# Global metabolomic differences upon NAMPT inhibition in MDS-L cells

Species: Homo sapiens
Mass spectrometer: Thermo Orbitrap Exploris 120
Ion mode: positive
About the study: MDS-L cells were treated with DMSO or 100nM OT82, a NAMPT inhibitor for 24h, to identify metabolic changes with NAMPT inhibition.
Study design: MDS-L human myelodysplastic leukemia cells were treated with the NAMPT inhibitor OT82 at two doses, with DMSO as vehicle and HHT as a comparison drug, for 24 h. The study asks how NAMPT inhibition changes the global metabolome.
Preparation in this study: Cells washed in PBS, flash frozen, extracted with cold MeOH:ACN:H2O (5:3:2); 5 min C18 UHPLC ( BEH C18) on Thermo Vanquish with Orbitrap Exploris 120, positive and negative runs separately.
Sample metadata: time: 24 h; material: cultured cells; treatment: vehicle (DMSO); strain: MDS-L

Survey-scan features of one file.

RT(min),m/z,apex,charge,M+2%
4.71,238.431,2.4e4,-,-
4.72,91.028,1.3e5,-,-
4.73,101.012,7.0e4,-,-
4.73,96.553,2.5e4,-,-
4.73,173.165,2.5e4,-,-
4.74,143.082,2.5e4,-,-
4.74,266.883,6.1e4,-,-
4.74,172.996,4.3e4,-,-
4.74,98.016,4.9e4,-,-
4.74,351.436,2.8e4,-,-
4.74,89.002,2.5e4,-,-
4.75,112.520,4.6e4,-,-
4.75,87.506,2.6e4,-,-
4.76,78.500,2.8e4,-,-
4.77,465.806,2.9e4,-,-
4.77,79.520,2.8e4,-,-
4.77,101.012,6.8e4,-,-
4.77,195.968,2.5e4,-,-
4.78,173.081,2.4e4,-,-
4.79,119.029,5.3e4,-,-
4.79,100.033,3.1e4,-,-
4.79,160.965,2.4e4,-,-
4.80,87.505,3.0e4,-,-
4.80,221.154,2.5e4,-,-
4.80,112.520,5.3e4,-,-
4.80,84.960,3.0e4,-,-
4.81,173.081,2.9e4,-,-
4.81,89.011,2.7e4,-,-
4.81,98.016,3.4e4,-,-
4.82,91.025,3.2e4,-,-
4.82,321.987,3.2e4,-,-
4.82,94.546,2.9e4,-,-
4.82,90.028,2.6e4,-,-
4.83,133.927,2.5e4,-,-
4.83,224.063,2.4e4,-,-
4.83,119.029,4.7e4,-,-
4.83,291.378,2.8e4,-,-
4.83,490.818,3.3e4,-,-
4.83,98.016,3.3e4,-,-
4.84,112.520,4.2e4,-,-
4.85,177.055,2.7e4,-,-
4.85,88.503,3.1e4,-,-
4.85,446.120,2.5e4,-,-
4.87,96.553,2.6e4,-,-
4.89,129.055,8.1e4,-,-
4.89,101.012,6.4e4,-,-
4.89,87.506,2.8e4,-,-
4.89,301.888,2.6e4,-,-
4.89,155.993,3.1e4,-,-
4.89,172.996,2.7e4,-,-
4.90,160.966,2.5e4,-,-
4.91,101.079,2.5e4,-,-
4.92,155.993,2.9e4,-,-
4.92,148.958,3.4e4,-,-
4.93,155.993,3.1e4,-,-
4.97,119.029,4.3e4,-,-
